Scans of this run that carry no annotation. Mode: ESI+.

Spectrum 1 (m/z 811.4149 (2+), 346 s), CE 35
mz,intensity
736.585,100
680.085,46
788.140,17
1164.527,16
737.441,14
722.640,13
1165.529,9
665.846,8
793.190,8
1065.486,7
681.056,7
666.527,7
801.716,6
1221.527,5
789.009,5
727.623,4
794.047,4
1222.533,4
1066.474,3
728.487,3
1166.565,3
994.561,3
456.278,2
308.137,2
723.595,2

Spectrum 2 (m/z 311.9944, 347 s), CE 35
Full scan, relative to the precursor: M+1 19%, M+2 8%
mz,intensity
284.021,100
246.003,66
269.942,60
248.042,32
283.203,21
203.952,20
247.101,17
206.047,11
210.094,8
249.065,7
269.223,7
176.970,6
211.113,5
209.165,4
182.152,3
208.218,3
242.056,3
179.092,3
205.010,3
282.058,2

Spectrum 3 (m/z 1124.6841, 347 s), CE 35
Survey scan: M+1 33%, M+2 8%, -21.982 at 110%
mz,intensity
1066.596,100
1065.569,48
1106.643,23
1105.655,11
995.598,8
1096.677,4
994.617,4
1038.656,3
1037.697,2
863.516,2

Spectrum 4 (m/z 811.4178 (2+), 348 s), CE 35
mz,intensity
736.651,100
680.139,51
737.484,26
788.213,20
1165.538,13
681.011,13
1164.523,13
666.131,11
723.054,9
793.720,8
789.013,7
801.917,6
1222.589,6
1065.589,6
1066.541,6
722.325,5
1221.525,5
727.655,5
1166.580,4
667.002,4
994.469,3
792.843,3
728.472,3
308.179,3
995.520,3

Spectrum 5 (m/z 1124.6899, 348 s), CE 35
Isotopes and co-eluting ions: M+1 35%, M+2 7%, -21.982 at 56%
mz,intensity
1066.696,100
1065.896,36
1106.692,24
1105.910,8
995.598,7
1096.699,3
1038.698,3
1067.630,3
864.542,2

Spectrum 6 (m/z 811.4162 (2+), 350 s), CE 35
mz,intensity
737.043,100
736.339,72
680.510,44
679.828,32
788.533,22
1164.567,21
722.718,18
666.150,15
1165.554,14
787.846,11
1065.431,9
1222.582,8
793.129,8
794.045,8
1221.579,8
1066.477,7
802.044,7
1166.600,6
727.695,5
994.439,5
308.189,5
801.435,4
723.615,4
728.548,3
995.459,3
780.316,3
666.953,3
681.521,2
439.259,2
1223.550,2
671.518,2

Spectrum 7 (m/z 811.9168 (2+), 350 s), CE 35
mz,intensity
736.776,100
737.526,63
680.267,49
681.037,29
1165.560,21
723.258,17
788.303,16
789.071,14
793.686,11
666.235,11
802.250,10
1166.614,10
1222.636,9
1164.456,9
1066.510,7
728.143,7
1223.671,5
666.913,5
1065.526,5
794.502,4
1067.546,4
995.516,4
667.530,3
994.478,3
729.051,3
308.232,3
1167.616,2
1221.564,2
722.541,2
738.594,2
538.337,2

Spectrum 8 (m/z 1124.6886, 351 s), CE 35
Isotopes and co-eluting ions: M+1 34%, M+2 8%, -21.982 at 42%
mz,intensity
1066.639,100
1065.659,98
1106.633,23
1105.673,21
995.622,8
994.562,7
1038.663,4
1096.707,4
1095.687,3
1037.632,3
863.562,2

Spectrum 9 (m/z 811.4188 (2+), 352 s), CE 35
mz,intensity
736.595,100
680.095,46
1164.506,16
737.473,15
788.119,14
1165.520,12
666.043,12
723.108,9
793.608,8
681.017,7
1221.577,7
722.324,6
1065.469,5
801.728,5
789.008,5
1222.543,4
994.469,4
666.897,4
1066.557,4
727.618,3
792.753,3
1166.494,3
794.371,2
728.355,2

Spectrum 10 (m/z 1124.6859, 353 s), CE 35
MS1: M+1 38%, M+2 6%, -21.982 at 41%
mz,intensity
1066.603,100
1065.639,75
1106.633,26
1105.664,16
994.573,7
995.622,6
1096.643,4
1038.740,3
1095.672,3
1037.719,3
864.602,3
1062.685,2

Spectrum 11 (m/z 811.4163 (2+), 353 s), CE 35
mz,intensity
736.672,100
680.463,43
737.458,29
788.278,17
722.787,17
1165.574,16
679.771,15
666.165,12
1164.549,11
1222.598,7
794.176,6
1166.634,6
666.981,6
1066.507,6
995.485,5
793.278,5
801.924,5
1065.475,4
1221.511,4
789.045,4
681.379,4
723.546,3
1223.579,3
994.422,3
727.750,3
728.530,2
308.258,2

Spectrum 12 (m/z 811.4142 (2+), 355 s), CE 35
mz,intensity
736.625,100
680.107,48
788.110,18
1164.547,16
737.486,14
666.143,11
722.661,11
1165.583,10
680.973,9
793.607,8
1065.490,8
1221.618,6
1222.598,5
788.923,4
727.774,4
801.725,4
1066.545,4
994.454,3
1166.592,3
308.213,3
666.938,3
723.529,3
995.466,2
456.288,2

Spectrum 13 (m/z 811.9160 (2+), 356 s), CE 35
mz,intensity
737.012,100
680.263,33
788.611,17
1165.614,14
681.069,14
666.622,10
737.972,9
722.773,7
1164.578,6
1066.509,6
793.705,6
723.427,5
802.426,5
1222.632,5
1166.663,4
789.622,4
794.532,4
1067.503,3
728.486,3
995.435,3
1065.464,3
1223.635,3
996.563,2
1221.769,2
994.523,2

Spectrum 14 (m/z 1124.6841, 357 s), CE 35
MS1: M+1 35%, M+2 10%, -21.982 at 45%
mz,intensity
1066.677,100
1065.810,78
1106.686,29
1105.638,14
995.706,7
994.745,4
1096.583,4
1038.721,4
863.867,3
1067.565,2
1037.688,2

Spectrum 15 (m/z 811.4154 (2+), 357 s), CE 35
mz,intensity
736.644,100
680.462,35
737.472,27
679.817,21
788.201,19
722.663,15
1164.572,14
666.075,14
1165.574,12
793.515,9
788.947,8
1222.587,6
802.112,6
723.511,6
1065.518,6
1066.469,5
1221.603,5
1166.546,5
994.515,4
308.283,4
727.682,3
667.022,3
801.339,3
555.268,2
681.455,2

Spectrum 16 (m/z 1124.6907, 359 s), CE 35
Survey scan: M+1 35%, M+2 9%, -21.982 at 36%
mz,intensity
1066.642,100
1065.752,50
1106.666,29
1105.814,9
995.657,9
1096.737,5
1038.707,5
994.587,4
1067.771,2
864.539,2
863.742,2

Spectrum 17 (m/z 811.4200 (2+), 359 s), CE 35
mz,intensity
736.700,100
680.178,56
737.504,28
788.247,17
666.546,14
1165.532,13
1164.591,12
722.772,10
793.919,9
793.244,8
1222.548,7
1066.500,7
1221.550,6
680.974,6
1065.450,6
789.061,5
801.788,5
1166.481,5
736.094,5
665.760,4
994.483,4
728.418,4
308.198,3
727.690,3
723.478,3
995.531,3
1223.580,2

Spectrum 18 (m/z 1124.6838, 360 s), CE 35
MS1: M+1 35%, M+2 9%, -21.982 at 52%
mz,intensity
1066.602,100
1065.630,74
1106.651,21
1105.687,18
995.654,7
994.501,6
1038.669,4
1096.685,3
863.455,2
1067.709,2

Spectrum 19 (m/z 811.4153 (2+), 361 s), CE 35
mz,intensity
736.615,100
680.075,50
788.118,19
1164.475,16
737.417,16
722.573,13
1165.543,11
680.995,8
793.158,7
665.851,7
801.736,7
666.605,6
1221.606,6
1065.456,6
793.979,5
1066.496,5
727.795,4
1222.558,4
789.012,4
994.511,4
723.430,3
1166.582,2

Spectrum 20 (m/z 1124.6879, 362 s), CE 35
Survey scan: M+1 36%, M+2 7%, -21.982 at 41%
mz,intensity
1066.625,100
1065.616,71
1106.621,26
1105.637,16
995.704,8
994.594,5
1096.597,4
1038.605,3
1037.569,3
1095.537,2
1067.583,2

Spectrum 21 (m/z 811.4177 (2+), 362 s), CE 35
mz,intensity
736.602,100
680.499,29
679.773,26
737.479,21
788.128,17
1164.545,14
666.056,11
1165.570,11
723.202,8
1065.533,7
793.246,7
1222.580,6
722.381,6
789.019,6
1221.566,6
801.828,5
794.050,5
727.660,4
1066.510,4
994.418,3
1166.531,3
728.494,3
308.163,3
995.448,2
538.420,2
681.569,2

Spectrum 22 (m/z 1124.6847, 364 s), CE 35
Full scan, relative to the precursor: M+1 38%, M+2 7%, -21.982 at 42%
mz,intensity
1065.705,100
1066.627,85
1105.700,26
1106.682,24
994.630,7
995.573,6
1038.738,4
1095.631,4
1096.675,4
1037.670,3
863.465,2
1067.446,2

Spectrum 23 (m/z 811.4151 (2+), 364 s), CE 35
mz,intensity
737.007,100
736.302,75
680.097,74
1164.494,24
666.089,19
1165.558,19
722.696,18
788.583,17
787.880,14
681.047,12
1221.546,11
1065.490,10
793.194,10
1222.608,9
801.834,8
794.075,7
727.647,7
994.462,7
1066.525,6
1166.618,5
737.907,5
723.529,5
995.493,4
666.871,4
456.168,3
308.316,3
555.279,3
439.186,3
1223.631,2
1136.683,2

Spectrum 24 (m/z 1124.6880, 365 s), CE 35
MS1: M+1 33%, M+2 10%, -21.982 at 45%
mz,intensity
1066.631,100
1065.697,96
1106.618,24
1105.632,21
994.575,7
995.639,7
1038.677,4
1037.690,4
1095.666,4
1096.768,3
863.536,2
864.565,2

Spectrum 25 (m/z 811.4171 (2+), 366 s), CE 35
mz,intensity
736.633,100
680.502,27
679.853,24
788.093,17
1164.478,15
666.244,14
722.630,12
737.490,10
1165.599,10
793.615,7
1221.556,7
1065.481,7
727.911,6
1222.581,5
801.705,5
788.976,3
1066.506,3
994.413,3
1166.581,3
723.439,3
792.819,3
308.214,3
995.466,2

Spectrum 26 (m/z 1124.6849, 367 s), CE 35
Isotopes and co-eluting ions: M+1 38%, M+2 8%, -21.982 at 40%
mz,intensity
1066.598,100
1065.657,89
1106.636,26
1105.677,22
994.507,8
995.646,7
1038.672,4
1037.704,4
1095.619,4
1096.665,3
863.501,2

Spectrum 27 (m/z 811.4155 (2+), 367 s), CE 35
mz,intensity
736.606,100
680.078,45
737.482,18
1164.559,17
788.127,17
722.619,14
1165.592,10
665.855,7
1065.413,7
680.923,7
666.468,6
1221.521,5
793.232,5
801.765,4
1066.470,4
1222.518,4
1166.580,4
788.905,3
794.041,3
308.260,3
727.687,3
994.462,3
681.579,2
723.613,2
728.390,2
667.115,2
1223.480,2

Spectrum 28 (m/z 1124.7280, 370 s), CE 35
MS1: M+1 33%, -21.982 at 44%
mz,intensity
1066.655,100
1065.771,35
1106.663,27
995.623,7
1105.732,7
1067.711,5
1096.684,4
994.638,3
1038.633,3
864.548,2

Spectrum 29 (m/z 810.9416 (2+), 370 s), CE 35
mz,intensity
736.585,100
680.078,51
788.029,21
1164.522,14
665.978,12
793.341,12
737.396,10
1165.544,10
722.579,9
1065.478,8
1221.479,7
681.017,5
773.299,5
1222.602,4
727.586,4
794.305,3
994.489,3
789.065,3
728.480,3
1066.436,3
538.389,2
992.611,2
723.359,2
308.201,2
801.584,2
456.243,2

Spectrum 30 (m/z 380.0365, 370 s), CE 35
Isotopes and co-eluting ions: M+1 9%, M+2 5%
mz,intensity
311.962,100

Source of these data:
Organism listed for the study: Brassica oleracea var. capitata
Instrument: LTQ-FT (Thermo Fisher Scientific)
Sample: tissue: leaf; cultivar: Satsuki Jouou; organism: Brassica oleracea var. capitata
Dataset: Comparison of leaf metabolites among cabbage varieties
